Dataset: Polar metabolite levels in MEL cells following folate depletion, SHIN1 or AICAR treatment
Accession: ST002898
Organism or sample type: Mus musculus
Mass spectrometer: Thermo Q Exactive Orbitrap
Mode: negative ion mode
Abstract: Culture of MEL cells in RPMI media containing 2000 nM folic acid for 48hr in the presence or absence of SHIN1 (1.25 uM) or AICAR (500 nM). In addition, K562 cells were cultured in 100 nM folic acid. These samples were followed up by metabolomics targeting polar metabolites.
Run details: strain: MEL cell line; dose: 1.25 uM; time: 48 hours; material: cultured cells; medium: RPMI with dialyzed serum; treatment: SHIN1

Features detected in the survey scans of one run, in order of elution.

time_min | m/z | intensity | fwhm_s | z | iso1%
8.41 | 101.004 | 7.2e5 | 11 | - | -
8.41 | 91.720 | 5.2e5 | 9 | - | -
8.45 | 72.993 | 8.4e5 | 11 | - | -
8.49 | 249.025 | 7.7e5 | 20 | - | -
8.49 | 116.983 | 6.0e5 | 23 | - | -
8.56 | 158.993 | 7.0e5 | 18 | - | -
8.56 | 145.001 | 5.3e5 | 9 | - | -
8.56 | 226.996 | 5.3e5 | 14 | - | -
8.60 | 196.985 | 8.9e5 | 9 | - | -
8.60 | 195.810 | 7.7e5 | 11 | - | -
8.60 | 199.805 | 4.6e5 | 11 | - | -
8.60 | 222.991 | 4.3e5 | 14 | - | -
8.60 | 217.082 | 4.1e5 | 11 | - | -
8.60 | 148.021 | 3.8e5 | 9 | - | -
8.60 | 106.022 | 3.7e5 | 14 | - | -
8.60 | 161.026 | 3.1e5 | 23 | - | -
8.64 | 345.027 | 9.6e5 | 9 | - | -
8.64 | 383.046 | 9.4e5 | 9 | - | -
8.64 | 202.972 | 9.4e5 | 11 | - | -
8.64 | 232.046 | 7.2e5 | 11 | - | -
8.64 | 371.046 | 6.8e5 | 16 | - | -
8.64 | 217.029 | 6.1e5 | 9 | - | -
8.64 | 214.012 | 6.0e5 | 9 | - | -
8.64 | 92.928 | 3.9e5 | 9 | - | -
8.64 | 396.078 | 3.1e5 | 9 | - | -
8.68 | 130.014 | 5.2e5 | 34 | - | -
8.68 | 299.021 | 4.1e5 | 9 | - | -
8.68 | 304.036 | 4.1e5 | 23 | - | -
8.68 | 361.021 | 4.0e5 | 9 | - | -
8.68 | 160.025 | 3.9e5 | 39 | - | -
8.68 | 290.087 | 3.1e5 | 9 | - | -
8.68 | 116.035 | 2.5e5 | 32 | - | -
8.68 | 88.012 | 1.9e5 | 23 | - | -
8.68 | 86.001 | 1.7e5 | 9 | - | -
8.72 | 322.046 | 8.8e5 | 36 | - | -
8.72 | 134.046 | 8.5e5 | 14 | - | -
8.72 | 239.003 | 5.0e5 | 23 | - | -
8.72 | 206.030 | 4.6e5 | 14 | - | -
8.72 | 132.868 | 2.0e5 | 11 | - | -
8.72 | 333.026 | 1.9e5 | 9 | - | -
8.72 | 238.007 | 1.8e5 | 16 | - | -
8.72 | 306.035 | 1.3e5 | 16 | - | -
8.75 | 307.030 | 8.8e5 | 11 | 1 | 15
8.75 | 285.025 | 7.6e5 | 16 | - | -
8.75 | 143.010 | 3.4e5 | 9 | - | -
8.75 | 102.019 | 2.6e5 | 32 | - | -
8.75 | 74.025 | 1.9e5 | 16 | - | -
8.75 | 100.040 | 1.1e5 | 18 | - | -
8.75 | 317.015 | 8.6e4 | 9 | - | -
8.79 | 123.061 | 9.6e5 | 11 | - | -
8.79 | 174.040 | 8.4e5 | 41 | - | -
8.79 | 179.019 | 6.9e5 | 25 | - | -
8.79 | 166.054 | 4.4e5 | 45 | - | -
8.79 | 419.064 | 2.6e5 | 14 | - | -
8.79 | 157.011 | 2.4e5 | 14 | - | -
8.79 | 293.050 | 2.1e5 | 30 | - | -
8.79 | 317.098 | 1.7e5 | 14 | - | -
8.79 | 309.045 | 1.6e5 | 25 | - | -
8.79 | 264.072 | 1.5e5 | 11 | - | -
8.79 | 135.038 | 1.3e5 | 18 | - | -
8.79 | 100.988 | 1.3e5 | 36 | - | -
8.79 | 127.999 | 1.2e5 | 34 | - | -
8.79 | 320.062 | 9.9e4 | 36 | - | -
8.79 | 156.001 | 9.6e4 | 20 | - | -
8.79 | 276.072 | 9.2e4 | 30 | - | -
8.79 | 148.033 | 7.2e4 | 9 | - | -
8.83 | 313.023 | 6.7e5 | 14 | - | -
8.83 | 308.098 | 3.6e5 | 11 | - | -
8.83 | 323.062 | 3.5e5 | 27 | - | -
8.83 | 279.068 | 2.8e5 | 16 | - | -
8.83 | 260.041 | 2.4e5 | 30 | - | -
8.83 | 248.046 | 2.4e5 | 18 | - | -
8.83 | 231.051 | 1.9e5 | 11 | - | -
8.83 | 337.088 | 1.8e5 | 11 | - | -
8.83 | 322.058 | 1.7e5 | 32 | - | -
8.83 | 359.071 | 1.7e5 | 11 | - | -
8.83 | 220.046 | 1.6e5 | 11 | - | -
8.83 | 139.003 | 1.3e5 | 16 | - | -
8.83 | 357.030 | 1.1e5 | 14 | - | -
8.83 | 291.083 | 9.9e4 | 23 | - | -
8.87 | 317.032 | 8.0e5 | 25 | 1 | 9
8.87 | 344.078 | 7.1e5 | 14 | - | -
8.87 | 163.073 | 6.7e5 | 16 | - | -
8.87 | 281.057 | 6.2e5 | 16 | - | -
8.87 | 218.030 | 4.7e5 | 16 | - | -
8.87 | 274.056 | 4.5e5 | 11 | - | -
8.87 | 331.071 | 4.4e5 | 34 | - | -
8.87 | 143.035 | 3.6e5 | 30 | - | -
8.87 | 341.036 | 3.2e5 | 30 | - | -
8.87 | 297.046 | 3.0e5 | 23 | - | -
8.87 | 486.109 | 2.8e5 | 14 | - | -
8.87 | 494.095 | 2.6e5 | 32 | - | -
8.87 | 271.066 | 2.5e5 | 14 | - | -
8.87 | 242.030 | 2.4e5 | 18 | - | -
8.87 | 261.061 | 2.3e5 | 23 | - | -
8.87 | 229.035 | 2.1e5 | 27 | - | -
8.87 | 458.154 | 2.1e5 | 9 | - | -
8.87 | 279.039 | 1.8e5 | 11 | - | -
8.87 | 318.064 | 1.8e5 | 14 | - | -
8.87 | 306.051 | 1.6e5 | 20 | - | -
8.87 | 123.020 | 1.6e5 | 11 | - | -
8.87 | 393.079 | 1.5e5 | 9 | - | -
8.87 | 240.014 | 1.5e5 | 14 | - | -
8.87 | 512.089 | 1.4e5 | 11 | 1 | 32
8.87 | 363.067 | 1.3e5 | 11 | - | -
8.87 | 542.098 | 1.3e5 | 16 | - | -
8.87 | 188.056 | 1.3e5 | 11 | - | -
8.87 | 228.014 | 1.2e5 | 14 | - | -
8.87 | 304.048 | 1.1e5 | 16 | - | -
8.87 | 104.035 | 1.1e5 | 30 | - | -
8.87 | 389.064 | 1.0e5 | 9 | - | -
8.87 | 146.046 | 8.9e4 | 14 | - | -
8.87 | 101.004 | 7.9e4 | 14 | - | -
8.87 | 314.072 | 6.9e4 | 14 | - | -
8.87 | 230.030 | 6.5e4 | 9 | - | -
8.87 | 183.041 | 6.3e4 | 14 | - | -
8.91 | 114.056 | 3.6e5 | 52 | - | -
8.91 | 392.132 | 3.2e5 | 14 | - | -
8.91 | 292.072 | 2.5e5 | 14 | - | -
8.91 | 125.024 | 2.0e5 | 32 | - | -
8.91 | 316.036 | 1.9e5 | 20 | - | -
8.91 | 319.086 | 1.9e5 | 36 | - | -
8.91 | 311.061 | 1.7e5 | 14 | - | -
8.91 | 131.035 | 1.7e5 | 48 | - | -
8.91 | 234.061 | 1.6e5 | 18 | - | -
8.91 | 138.019 | 1.6e5 | 20 | - | -
8.91 | 152.996 | 1.5e5 | 16 | - | -
8.91 | 316.116 | 1.3e5 | 14 | - | -
8.91 | 112.040 | 1.3e5 | 20 | - | -
8.91 | 241.071 | 1.2e5 | 16 | - | -
8.91 | 233.066 | 1.2e5 | 18 | - | -
8.91 | 294.069 | 1.1e5 | 9 | - | -
8.91 | 285.046 | 1.1e5 | 18 | - | -
8.91 | 155.035 | 1.1e5 | 18 | - | -
8.91 | 200.020 | 1.0e5 | 39 | - | -
8.91 | 100.004 | 1.0e5 | 20 | - | -
8.91 | 154.014 | 1.0e5 | 34 | - | -
8.91 | 286.056 | 8.9e4 | 14 | - | -
8.91 | 91.022 | 7.8e4 | 18 | - | -
8.91 | 112.999 | 7.0e4 | 16 | - | -
8.94 | 375.085 | 8.1e5 | 11 | - | -
8.94 | 294.082 | 4.3e5 | 16 | - | -
8.94 | 242.079 | 3.8e5 | 16 | - | -
8.94 | 76.970 | 3.6e5 | 71 | - | -
8.94 | 226.048 | 3.1e5 | 14 | - | -
8.94 | 422.143 | 2.6e5 | 11 | - | -
8.94 | 374.089 | 2.2e5 | 11 | - | -
8.94 | 219.070 | 2.2e5 | 11 | - | -
8.94 | 367.099 | 2.0e5 | 9 | - | -
8.94 | 516.120 | 1.8e5 | 9 | 1 | 21
8.94 | 334.058 | 1.5e5 | 25 | - | -
8.94 | 316.060 | 1.4e5 | 18 | - | -
8.94 | 165.031 | 1.3e5 | 11 | - | -
8.94 | 170.009 | 1.2e5 | 34 | - | -
8.94 | 125.001 | 1.2e5 | 14 | - | -
8.94 | 170.044 | 1.2e5 | 16 | - | -
8.94 | 78.959 | 1.2e5 | 11 | - | -
8.94 | 387.153 | 1.1e5 | 9 | - | -
8.94 | 215.056 | 1.1e5 | 18 | - | -
8.94 | 182.009 | 1.1e5 | 16 | - | -
8.94 | 181.027 | 1.1e5 | 9 | - | -
8.94 | 182.993 | 9.8e4 | 25 | - | -
8.94 | 524.106 | 8.4e4 | 14 | - | -
8.94 | 144.002 | 6.8e4 | 16 | - | -
8.94 | 115.040 | 6.5e4 | 23 | - | -
8.94 | 135.040 | 6.5e4 | 11 | - | -
8.98 | 273.072 | 8.4e5 | 14 | - | -
8.98 | 348.057 | 5.0e5 | 30 | - | -
8.98 | 330.027 | 4.4e5 | 11 | - | -
8.98 | 345.067 | 4.1e5 | 9 | - | -
8.98 | 89.044 | 3.6e5 | 14 | - | -
8.98 | 347.043 | 3.5e5 | 14 | - | -
8.98 | 269.014 | 3.3e5 | 14 | - | -
8.98 | 215.019 | 3.3e5 | 16 | - | -
8.98 | 310.114 | 2.5e5 | 11 | - | -
8.98 | 259.045 | 2.4e5 | 14 | - | -
8.98 | 195.051 | 2.2e5 | 14 | - | -
8.98 | 237.124 | 1.9e5 | 126 | - | -
8.98 | 255.232 | 1.9e5 | 144 | - | -
8.98 | 364.056 | 1.8e5 | 14 | - | -
8.98 | 103.999 | 1.6e5 | 41 | - | -
8.98 | 343.033 | 1.6e5 | 11 | - | -
8.98 | 436.159 | 1.5e5 | 11 | - | -
8.98 | 328.116 | 1.4e5 | 9 | - | -
8.98 | 263.021 | 1.2e5 | 16 | - | -
8.98 | 438.106 | 1.0e5 | 9 | - | -
8.98 | 664.119 | 1.0e5 | 11 | - | -
8.98 | 306.076 | 9.3e4 | 14 | - | -
8.98 | 301.067 | 8.1e4 | 9 | - | -
8.98 | 157.014 | 7.7e4 | 16 | - | -
8.98 | 237.061 | 7.2e4 | 20 | - | -
8.98 | 258.061 | 6.4e4 | 25 | - | -
9.02 | 228.998 | 6.5e5 | 16 | - | -
9.02 | 365.053 | 6.2e5 | 16 | 1 | 13
9.02 | 327.056 | 5.8e5 | 27 | - | -
9.02 | 300.016 | 5.7e5 | 16 | - | -
9.02 | 92.047 | 4.2e5 | 11 | - | -
9.02 | 352.057 | 4.0e5 | 16 | - | -
9.02 | 378.097 | 3.3e5 | 18 | - | -
9.02 | 352.093 | 3.0e5 | 11 | - | -
9.02 | 337.058 | 2.9e5 | 14 | - | -
9.02 | 352.069 | 2.7e5 | 23 | - | -
9.02 | 299.020 | 2.3e5 | 11 | - | -
9.02 | 287.040 | 2.2e5 | 23 | - | -
9.02 | 383.063 | 2.1e5 | 14 | - | -
9.02 | 357.067 | 1.9e5 | 11 | - | -
9.02 | 275.088 | 1.8e5 | 14 | - | -
9.02 | 191.036 | 1.8e5 | 9 | - | -
9.02 | 124.988 | 1.5e5 | 41 | - | -
9.02 | 130.087 | 1.4e5 | 41 | - | -
9.02 | 222.061 | 1.4e5 | 11 | - | -
9.02 | 382.079 | 1.3e5 | 9 | - | -
9.02 | 346.991 | 1.2e5 | 11 | - | -
9.02 | 221.030 | 1.1e5 | 25 | - | -
9.02 | 199.025 | 1.0e5 | 23 | - | -
9.02 | 315.093 | 9.3e4 | 20 | - | -
9.02 | 141.019 | 8.3e4 | 23 | - | -
9.02 | 158.009 | 8.1e4 | 30 | - | -
9.02 | 95.014 | 7.7e4 | 16 | - | -
9.02 | 149.045 | 7.6e4 | 14 | - | -
9.02 | 98.001 | 7.1e4 | 18 | - | -
9.06 | 113.024 | 6.7e5 | 34 | - | -
9.06 | 179.056 | 6.2e5 | 34 | - | -
9.06 | 161.045 | 5.3e5 | 34 | - | -
9.06 | 262.056 | 4.4e5 | 14 | - | -
9.06 | 322.083 | 3.9e5 | 30 | - | -
9.06 | 235.045 | 3.5e5 | 23 | - | -
9.06 | 381.085 | 3.1e5 | 14 | - | -
9.06 | 351.037 | 3.0e5 | 16 | - | -
9.06 | 223.045 | 2.9e5 | 16 | - | -
9.06 | 119.035 | 2.3e5 | 45 | - | -
9.06 | 265.056 | 2.1e5 | 14 | - | -
9.06 | 177.040 | 2.0e5 | 20 | - | -
9.06 | 353.036 | 1.7e5 | 34 | - | -
9.06 | 245.041 | 1.7e5 | 14 | - | -
9.06 | 335.061 | 1.4e5 | 16 | - | -
9.06 | 395.063 | 1.3e5 | 9 | - | -
9.06 | 191.068 | 1.3e5 | 9 | - | -
9.06 | 169.014 | 1.2e5 | 36 | - | -
9.06 | 347.073 | 1.0e5 | 14 | - | -
9.06 | 317.015 | 9.7e4 | 25 | - | -
9.06 | 141.017 | 9.3e4 | 20 | - | -
9.06 | 331.030 | 8.7e4 | 18 | - | -
9.06 | 116.959 | 8.5e4 | 34 | - | -
9.06 | 361.058 | 8.5e4 | 11 | - | -
9.06 | 117.030 | 6.6e4 | 11 | - | -
9.06 | 350.041 | 6.3e4 | 14 | - | -
9.09 | 351.074 | 6.3e5 | 27 | - | -
9.09 | 305.051 | 4.3e5 | 16 | - | -
9.09 | 435.078 | 4.0e5 | 18 | - | -
9.09 | 192.051 | 2.3e5 | 14 | - | -
9.09 | 377.072 | 2.1e5 | 11 | - | -
9.09 | 367.069 | 1.9e5 | 20 | - | -
9.09 | 349.088 | 1.8e5 | 14 | - | -
9.09 | 302.051 | 1.6e5 | 32 | - | -
9.09 | 379.069 | 1.5e5 | 14 | - | -
9.09 | 336.074 | 1.4e5 | 16 | - | -
9.09 | 171.041 | 1.3e5 | 14 | - | -
9.09 | 263.040 | 1.3e5 | 23 | - | -
9.09 | 367.033 | 1.2e5 | 11 | - | -
9.09 | 374.113 | 1.2e5 | 11 | - | -
9.09 | 321.046 | 1.2e5 | 18 | - | -
9.09 | 243.027 | 1.1e5 | 9 | - | -
9.09 | 283.029 | 1.1e5 | 18 | - | -
9.09 | 317.062 | 1.1e5 | 14 | - | -
9.09 | 349.022 | 9.8e4 | 9 | - | -
9.09 | 334.991 | 9.3e4 | 14 | - | -
9.09 | 292.037 | 9.0e4 | 14 | - | -
9.09 | 401.056 | 8.9e4 | 9 | - | -
9.09 | 163.061 | 7.0e4 | 11 | - | -
9.09 | 330.046 | 6.6e4 | 14 | - | -
9.09 | 270.025 | 6.2e4 | 14 | - | -
9.09 | 230.030 | 6.1e4 | 18 | - | -
9.13 | 288.036 | 7.7e5 | 14 | - | -
9.13 | 321.027 | 5.9e5 | 16 | 1 | 11
9.13 | 318.046 | 5.7e5 | 11 | - | -
9.13 | 245.030 | 5.3e5 | 23 | - | -
9.13 | 203.019 | 4.0e5 | 16 | - | -
9.13 | 293.032 | 3.8e5 | 30 | - | -
9.13 | 289.056 | 3.7e5 | 14 | - | -
9.13 | 207.002 | 2.8e5 | 11 | - | -
9.13 | 487.083 | 2.2e5 | 14 | 1 | 28
9.13 | 316.981 | 2.1e5 | 14 | - | -
9.13 | 135.025 | 2.1e5 | 9 | - | -
9.13 | 389.053 | 1.9e5 | 14 | - | -
9.13 | 320.030 | 1.8e5 | 16 | - | -
9.13 | 349.059 | 1.8e5 | 27 | - | -
9.13 | 393.030 | 1.7e5 | 9 | - | -
9.13 | 246.061 | 1.5e5 | 16 | - | -
9.13 | 377.047 | 1.5e5 | 9 | - | -
9.13 | 379.032 | 1.3e5 | 14 | - | -
9.13 | 111.020 | 1.2e5 | 14 | - | -
9.13 | 437.020 | 1.2e5 | 11 | - | -
9.13 | 295.048 | 1.1e5 | 14 | - | -
9.13 | 435.059 | 9.8e4 | 11 | - | -
9.13 | 321.062 | 8.9e4 | 16 | - | -
9.13 | 397.080 | 8.7e4 | 11 | - | -
9.13 | 249.061 | 8.3e4 | 14 | - | -
9.13 | 102.056 | 8.2e4 | 20 | - | -
9.13 | 258.025 | 7.9e4 | 11 | - | -
9.13 | 257.041 | 6.8e4 | 11 | - | -
9.17 | 274.020 | 2.4e5 | 14 | - | -
9.17 | 288.072 | 2.1e5 | 23 | - | -
9.17 | 353.071 | 1.7e5 | 20 | - | -
9.17 | 396.078 | 1.4e5 | 18 | - | -
9.17 | 325.125 | 1.3e5 | 9 | - | -
9.17 | 289.067 | 1.2e5 | 16 | - | -
9.17 | 383.046 | 1.2e5 | 18 | - | -
9.17 | 235.057 | 1.2e5 | 14 | - | -
9.17 | 303.035 | 1.2e5 | 16 | - | -
9.17 | 126.019 | 1.1e5 | 39 | - | -
9.17 | 333.046 | 1.1e5 | 18 | - | -
9.17 | 164.056 | 1.0e5 | 34 | - | -
9.17 | 363.056 | 9.8e4 | 11 | - | -
9.17 | 139.015 | 9.1e4 | 11 | - | -
9.17 | 272.041 | 8.9e4 | 25 | - | -
9.17 | 112.040 | 8.3e4 | 18 | - | -
9.17 | 149.009 | 8.2e4 | 34 | - | -
9.17 | 74.994 | 8.2e4 | 41 | - | -
9.17 | 227.031 | 7.5e4 | 9 | - | -
9.17 | 329.051 | 6.7e4 | 9 | - | -
9.17 | 127.040 | 6.5e4 | 14 | - | -
9.17 | 112.004 | 6.5e4 | 14 | - | -
9.21 | 130.998 | 5.9e5 | 39 | - | -
9.21 | 199.036 | 4.0e5 | 16 | - | -
9.21 | 250.056 | 2.6e5 | 11 | - | -
9.21 | 205.035 | 2.6e5 | 14 | - | -
9.21 | 168.043 | 2.5e5 | 14 | - | -
9.21 | 241.082 | 1.8e5 | 21 | - | -
9.21 | 361.052 | 1.7e5 | 7 | - | -
9.21 | 277.056 | 8.4e4 | 36 | - | -
9.21 | 334.078 | 8.0e4 | 18 | - | -
9.21 | 184.025 | 7.9e4 | 14 | - | -
9.21 | 405.067 | 7.8e4 | 16 | - | -
9.21 | 306.046 | 6.7e4 | 9 | - | -
9.21 | 228.051 | 6.6e4 | 14 | - | -
9.25 | 277.037 | 4.2e5 | 23 | - | -
9.25 | 209.030 | 3.9e5 | 45 | - | -
9.25 | 121.029 | 3.2e5 | 18 | - | -
9.25 | 189.004 | 2.3e5 | 21 | - | -
9.25 | 313.113 | 2.3e5 | 9 | - | -
9.25 | 145.067 | 2.3e5 | 11 | - | -
9.25 | 188.020 | 2.1e5 | 23 | - | -
9.25 | 125.035 | 2.0e5 | 91 | - | -
9.25 | 212.020 | 1.3e5 | 18 | - | -
9.25 | 90.971 | 1.3e5 | 34 | - | -
9.25 | 362.072 | 1.3e5 | 11 | - | -
9.25 | 319.078 | 1.2e5 | 18 | - | -
9.25 | 157.123 | 1.2e5 | 41 | - | -
9.25 | 110.024 | 1.1e5 | 43 | - | -
9.25 | 259.056 | 1.0e5 | 9 | - | -
9.25 | 198.954 | 1.0e5 | 23 | - | -
9.25 | 151.999 | 1.0e5 | 11 | - | -
9.25 | 228.993 | 9.4e4 | 27 | - | -
9.25 | 194.009 | 9.1e4 | 14 | - | -
9.25 | 183.017 | 7.9e4 | 9 | - | -
9.25 | 112.999 | 7.3e4 | 18 | - | -
9.25 | 341.072 | 6.6e4 | 9 | - | -
9.25 | 229.044 | 6.6e4 | 9 | - | -
9.25 | 145.050 | 6.4e4 | 18 | - | -
9.28 | 217.046 | 6.9e5 | 11 | - | -
9.28 | 337.041 | 6.6e5 | 14 | 1 | 14
9.28 | 311.061 | 6.2e5 | 11 | - | -
9.28 | 146.059 | 2.7e5 | 11 | - | -
9.28 | 385.062 | 2.5e5 | 14 | - | -
9.28 | 808.173 | 2.3e5 | 9 | - | -
9.28 | 364.052 | 2.2e5 | 14 | - | -
9.28 | 355.051 | 2.1e5 | 11 | - | -
9.28 | 365.036 | 2.0e5 | 9 | - | -
9.28 | 325.041 | 1.7e5 | 14 | - | -
9.28 | 118.998 | 1.7e5 | 36 | - | -
9.28 | 109.040 | 1.6e5 | 14 | - | -
9.28 | 345.026 | 1.5e5 | 18 | - | -
9.28 | 409.098 | 1.5e5 | 39 | - | -
9.28 | 123.902 | 1.5e5 | 16 | - | -
9.28 | 247.093 | 1.2e5 | 11 | - | -
9.28 | 339.057 | 1.2e5 | 23 | - | -
9.28 | 313.077 | 1.2e5 | 11 | - | -
9.28 | 333.027 | 1.1e5 | 18 | - | -
9.28 | 264.072 | 1.1e5 | 16 | - | -
9.28 | 185.041 | 9.5e4 | 9 | - | -
9.28 | 173.045 | 7.5e4 | 23 | - | -
9.28 | 122.024 | 6.3e4 | 18 | - | -
9.32 | 121.040 | 7.2e5 | 18 | - | -
9.32 | 124.007 | 6.3e5 | 14 | - | -
9.32 | 218.066 | 2.6e5 | 11 | - | -
9.32 | 73.569 | 2.2e5 | 14 | - | -
9.32 | 344.062 | 1.7e5 | 18 | - | -
9.32 | 73.568 | 1.6e5 | 14 | - | -
9.32 | 253.002 | 1.5e5 | 18 | - | -
9.32 | 204.015 | 1.4e5 | 41 | - | -
9.32 | 860.120 | 9.2e4 | 9 | - | -
9.32 | 357.028 | 9.1e4 | 23 | - | -
9.36 | 838.138 | 9.7e5 | 11 | 1 | 37
9.36 | 231.062 | 7.1e5 | 18 | - | -
9.36 | 175.015 | 7.0e5 | 11 | - | -
9.36 | 373.038 | 4.2e5 | 11 | 1 | 41
9.36 | 201.021 | 4.1e5 | 18 | - | -
9.36 | 153.028 | 3.8e5 | 11 | - | -
9.36 | 329.060 | 2.3e5 | 11 | - | -
